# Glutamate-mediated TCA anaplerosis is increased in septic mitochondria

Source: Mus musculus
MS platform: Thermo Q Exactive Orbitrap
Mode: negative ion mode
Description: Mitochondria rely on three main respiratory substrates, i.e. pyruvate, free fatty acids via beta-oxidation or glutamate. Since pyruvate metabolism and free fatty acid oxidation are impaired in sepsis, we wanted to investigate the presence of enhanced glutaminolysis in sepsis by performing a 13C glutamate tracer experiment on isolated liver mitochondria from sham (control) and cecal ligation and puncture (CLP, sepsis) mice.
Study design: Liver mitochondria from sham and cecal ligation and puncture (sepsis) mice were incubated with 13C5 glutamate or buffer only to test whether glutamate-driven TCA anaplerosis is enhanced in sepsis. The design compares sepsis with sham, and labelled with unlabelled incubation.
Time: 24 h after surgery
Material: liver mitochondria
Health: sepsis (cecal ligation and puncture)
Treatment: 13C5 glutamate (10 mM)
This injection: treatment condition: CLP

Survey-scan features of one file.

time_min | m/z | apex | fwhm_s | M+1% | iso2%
25.93 | 293.188 | 7.9e5 | 9 | - | -
25.94 | 252.198 | 2.3e5 | 8 | - | -
25.97 | 296.188 | 7.0e5 | 9 | 18 | -
25.97 | 297.219 | 2.4e5 | 12 | - | -
25.98 | 305.083 | 3.9e5 | 13 | 22 | -
25.98 | 404.257 | 3.5e5 | 8 | 26 | -
25.98 | 371.256 | 2.7e5 | 9 | 20 | -
26.00 | 170.119 | 1.5e6 | 9 | 10 | -
26.03 | 322.164 | 2.7e6 | 6 | 15 | -
26.03 | 314.198 | 5.9e5 | 7 | 16 | -
26.03 | 404.168 | 8.1e5 | 6 | 17 | -
26.03 | 335.149 | 2.4e5 | 6 | - | -
26.04 | 209.155 | 1.5e6 | 7 | 15 | -
26.04 | 253.145 | 1.2e6 | 6 | 17 | -
26.04 | 188.112 | 4.3e5 | 5 | - | -
26.04 | 236.079 | 3.1e5 | 5 | - | -
26.06 | 257.188 | 2.6e5 | 14 | - | -
26.09 | 169.049 | 7.9e5 | 210 | - | -
26.09 | 367.334 | 2.6e5 | 9 | 23 | -
26.10 | 321.129 | 2.0e6 | 11 | 16 | 5
26.10 | 427.356 | 3.1e5 | 12 | 34 | -
26.10 | 279.161 | 3.0e5 | 7 | 17 | -
26.14 | 327.219 | 2.9e5 | 7 | 23 | -
26.15 | 342.302 | 3.4e5 | 8 | 25 | -
26.16 | 294.185 | 4.1e5 | 9 | 16 | -
26.17 | 226.182 | 3.8e6 | 10 | 13 | -
26.17 | 286.203 | 1.4e6 | 10 | 16 | -
26.18 | 318.229 | 7.5e5 | 10 | 17 | -
26.19 | 343.261 | 1.6e6 | 8 | 20 | -
26.19 | 345.016 | 6.0e5 | 182 | - | -
26.19 | 319.217 | 2.5e5 | 8 | 17 | 40
26.19 | 359.256 | 2.4e5 | 12 | 26 | -
26.19 | 143.021 | 2.2e5 | 186 | - | -
26.20 | 283.240 | 8.2e5 | 9 | 20 | -
26.20 | 296.188 | 5.3e5 | 12 | - | -
26.20 | 339.230 | 3.9e5 | 6 | 23 | -
26.21 | 286.167 | 2.6e5 | 6 | - | -
26.22 | 329.234 | 3.0e5 | 9 | 20 | -
26.24 | 208.135 | 4.9e5 | 12 | 15 | -
26.24 | 187.134 | 3.8e5 | 7 | 15 | -
26.25 | 252.074 | 4.9e5 | 7 | - | -
26.26 | 298.203 | 4.5e6 | 7 | 18 | 1
26.26 | 230.177 | 2.9e6 | 18 | 13 | -
26.26 | 145.087 | 2.7e6 | 7 | 7 | -
26.26 | 380.206 | 8.3e5 | 6 | 19 | -
26.29 | 183.139 | 1.3e6 | 7 | 11 | -
26.29 | 213.150 | 6.1e5 | 9 | 13 | -
26.30 | 227.130 | 3.9e6 | 7 | 14 | -
26.32 | 102.056 | 2.4e5 | 21 | - | -
26.32 | 363.230 | 2.2e5 | 6 | - | -
26.33 | 241.050 | 7.8e5 | 5 | 9 | 9
26.33 | 315.182 | 4.3e5 | 6 | 20 | -
26.35 | 227.091 | 3.4e5 | 182 | - | -
26.36 | 143.108 | 2.5e6 | 8 | 9 | -
26.36 | 225.111 | 5.1e5 | 6 | 9 | -
26.39 | 371.256 | 4.9e5 | 8 | 23 | -
26.40 | 282.208 | 8.8e5 | 13 | - | -
26.43 | 215.166 | 3.9e5 | 8 | - | -
26.43 | 251.214 | 2.5e5 | 11 | - | -
26.44 | 87.045 | 5.3e6 | 23 | - | -
26.44 | 223.021 | 2.7e6 | 208 | - | -
26.44 | 279.209 | 1.6e6 | 8 | 19 | -
26.44 | 297.048 | 5.8e5 | 7 | - | -
26.44 | 192.140 | 3.0e5 | 13 | - | -
26.45 | 242.177 | 1.6e6 | 7 | 16 | -
26.45 | 223.182 | 8.5e5 | 7 | 12 | -
26.46 | 445.188 | 6.6e5 | 6 | 24 | -
26.46 | 337.287 | 3.0e5 | 10 | 23 | -
26.46 | 243.172 | 2.6e5 | 15 | - | -
26.47 | 186.150 | 2.4e5 | 18 | - | -
26.49 | 301.112 | 2.3e5 | 6 | - | -
26.50 | 281.224 | 3.2e6 | 9 | 16 | -
26.50 | 222.187 | 2.5e5 | 8 | - | -
26.51 | 300.219 | 2.2e5 | 19 | - | -
26.53 | 223.029 | 4.7e6 | 8 | 5 | -
26.53 | 239.060 | 3.4e6 | 8 | 5 | 10
26.53 | 224.029 | 6.9e5 | 7 | - | -
26.53 | 240.060 | 5.2e5 | 8 | - | -
26.54 | 252.198 | 2.8e5 | 8 | - | -
26.55 | 228.161 | 2.5e6 | 8 | 14 | -
26.55 | 296.188 | 8.8e5 | 8 | 18 | -
26.55 | 310.203 | 6.2e5 | 6 | 20 | -
26.55 | 128.108 | 5.1e5 | 9 | - | -
26.55 | 225.026 | 4.2e5 | 7 | - | -
26.56 | 334.251 | 8.5e5 | 7 | 21 | -
26.56 | 415.319 | 3.0e5 | 13 | 22 | -
26.56 | 195.140 | 3.0e5 | 8 | - | -
26.57 | 167.144 | 2.2e5 | 8 | - | -
26.61 | 229.145 | 2.7e5 | 15 | - | -
26.62 | 342.266 | 8.9e5 | 8 | 22 | -
26.62 | 334.224 | 2.3e5 | 7 | - | -
26.62 | 225.150 | 2.1e5 | 12 | - | -
26.63 | 145.087 | 4.8e6 | 2 | - | -
26.63 | 243.161 | 2.2e6 | 6 | 12 | -
26.63 | 265.143 | 6.2e5 | 6 | - | -
26.66 | 380.206 | 2.6e6 | 6 | 20 | -
26.66 | 187.134 | 1.2e6 | 9 | 11 | -
26.66 | 383.293 | 3.1e5 | 7 | 22 | -
26.68 | 462.210 | 6.8e5 | 6 | 25 | -
26.68 | 295.203 | 6.1e5 | 9 | 15 | -
26.68 | 314.198 | 5.4e5 | 6 | 16 | -
26.68 | 467.275 | 4.1e5 | 7 | 33 | -
26.68 | 270.245 | 3.5e5 | 14 | 17 | -
26.69 | 87.045 | 4.7e6 | 5 | - | -
26.73 | 263.013 | 6.2e5 | 180 | - | -
26.76 | 87.045 | 4.9e6 | 15 | - | -
26.76 | 207.140 | 5.7e5 | 6 | 14 | -
26.76 | 227.166 | 3.3e5 | 7 | - | -
26.78 | 309.219 | 7.4e5 | 8 | 17 | -
26.78 | 253.193 | 2.3e5 | 8 | - | -
26.79 | 302.190 | 3.7e5 | 8 | - | -
26.80 | 211.135 | 3.5e6 | 8 | 14 | -
26.80 | 266.213 | 3.3e6 | 8 | 17 | -
26.80 | 326.234 | 3.1e6 | 8 | 18 | -
26.80 | 154.064 | 2.5e5 | 6 | - | -
26.81 | 140.108 | 4.0e6 | 8 | 8 | -
26.81 | 299.235 | 3.9e6 | 17 | 16 | -
26.81 | 383.256 | 1.2e6 | 8 | 20 | -
26.81 | 280.193 | 9.8e5 | 9 | 16 | 9
26.81 | 167.144 | 7.3e5 | 8 | 11 | -
26.81 | 225.161 | 6.9e5 | 8 | 15 | -
26.81 | 381.238 | 4.9e5 | 17 | 23 | -
26.81 | 297.048 | 2.1e5 | 7 | - | -
26.82 | 194.155 | 2.6e6 | 9 | 13 | -
26.82 | 401.340 | 1.1e6 | 11 | 23 | -
26.82 | 272.188 | 4.3e5 | 8 | 18 | -
26.82 | 223.135 | 2.3e5 | 8 | - | -
26.83 | 547.329 | 1.0e6 | 6 | 34 | 8
26.84 | 377.295 | 2.1e5 | 9 | - | -
26.85 | 239.068 | 1.0e6 | 6 | 12 | -
26.85 | 318.185 | 4.5e5 | 7 | 20 | 31
26.85 | 294.172 | 2.2e5 | 37 | - | -
26.86 | 318.981 | 5.1e5 | 5 | - | -
26.86 | 367.261 | 3.6e5 | 6 | 27 | -
26.86 | 375.279 | 3.3e5 | 10 | - | -
26.86 | 223.083 | 2.9e5 | 64 | - | -
26.86 | 214.145 | 2.4e5 | 6 | - | -
26.86 | 362.970 | 2.1e5 | 5 | - | -
26.87 | 198.187 | 3.8e6 | 6 | 13 | -
26.87 | 142.124 | 1.6e6 | 6 | 9 | -
26.87 | 324.180 | 3.0e5 | 6 | 25 | -
26.88 | 339.302 | 2.0e6 | 10 | 24 | -
26.88 | 113.022 | 8.8e5 | 169 | - | -
26.88 | 406.183 | 3.0e5 | 6 | 18 | -
26.88 | 99.007 | 2.3e5 | 121 | - | -
26.89 | 399.324 | 1.4e6 | 11 | - | -
26.89 | 296.188 | 4.3e5 | 18 | 19 | -
26.89 | 345.277 | 2.7e5 | 14 | - | -
26.89 | 283.105 | 2.4e5 | 53 | - | -
26.89 | 196.098 | 2.1e5 | 10 | - | -
26.89 | 256.193 | 9.7e5 | 6 | 17 | -
26.89 | 353.245 | 8.3e5 | 12 | 20 | -
26.91 | 236.106 | 5.2e6 | 6 | 14 | -
26.91 | 375.180 | 1.8e6 | 6 | 19 | -
26.91 | 251.166 | 3.9e5 | 7 | 20 | -
26.91 | 457.183 | 3.3e5 | 6 | 19 | -
26.91 | 254.177 | 3.2e5 | 14 | 21 | -
26.92 | 221.155 | 3.3e6 | 6 | 15 | -
26.92 | 312.292 | 1.5e6 | 8 | 19 | -
26.92 | 220.147 | 1.5e6 | 6 | 14 | -
26.92 | 239.166 | 2.3e5 | 8 | - | -
26.93 | 299.187 | 2.2e5 | 9 | - | -
26.94 | 191.108 | 4.6e5 | 8 | 17 | -
26.94 | 181.010 | 4.1e5 | 172 | - | -
26.94 | 310.203 | 2.6e5 | 8 | - | -
26.94 | 167.108 | 2.5e5 | 8 | - | -
26.95 | 353.282 | 2.6e5 | 10 | - | -
26.97 | 96.960 | 1.0e6 | 211 | - | -
26.97 | 374.246 | 7.4e5 | 7 | - | -
26.97 | 155.108 | 3.8e5 | 7 | - | -
26.97 | 303.006 | 2.4e5 | 142 | - | -
26.97 | 434.267 | 2.1e5 | 8 | - | -
26.99 | 395.329 | 2.7e5 | 8 | 26 | -
27.00 | 309.172 | 4.8e5 | 6 | 22 | -
27.00 | 227.130 | 3.2e5 | 9 | - | -
27.00 | 246.982 | 3.1e5 | 142 | - | -
27.00 | 155.072 | 2.5e5 | 13 | - | -
27.01 | 127.002 | 1.2e6 | 215 | - | -
27.01 | 264.198 | 2.9e5 | 12 | 17 | -
27.02 | 87.045 | 4.9e6 | 8 | - | -
27.02 | 266.177 | 1.0e6 | 9 | 18 | -
27.02 | 318.185 | 5.8e5 | 7 | 15 | 27
27.02 | 312.183 | 3.2e5 | 26 | - | -
27.02 | 367.298 | 2.2e5 | 18 | 28 | -
27.03 | 342.229 | 3.0e6 | 9 | 20 | -
27.05 | 343.261 | 2.6e6 | 8 | 18 | -
27.07 | 319.217 | 4.2e5 | 8 | - | -
27.08 | 239.130 | 2.3e6 | 6 | 14 | -
27.08 | 195.139 | 2.1e6 | 6 | 12 | -
27.08 | 283.240 | 1.1e6 | 8 | 17 | -
27.08 | 328.214 | 2.4e5 | 13 | 20 | -
27.11 | 411.288 | 2.1e5 | 13 | - | -
27.14 | 100.077 | 4.8e5 | 9 | - | -
27.14 | 241.145 | 3.2e5 | 6 | - | -
27.14 | 568.496 | 2.6e5 | 8 | 42 | -
27.15 | 269.188 | 1.3e6 | 8 | 16 | -
27.15 | 284.224 | 7.7e5 | 9 | 15 | -
27.16 | 199.146 | 3.7e6 | 8 | 10 | -
27.16 | 320.201 | 1.8e6 | 8 | 16 | 29
27.16 | 183.187 | 1.0e6 | 6 | 13 | -
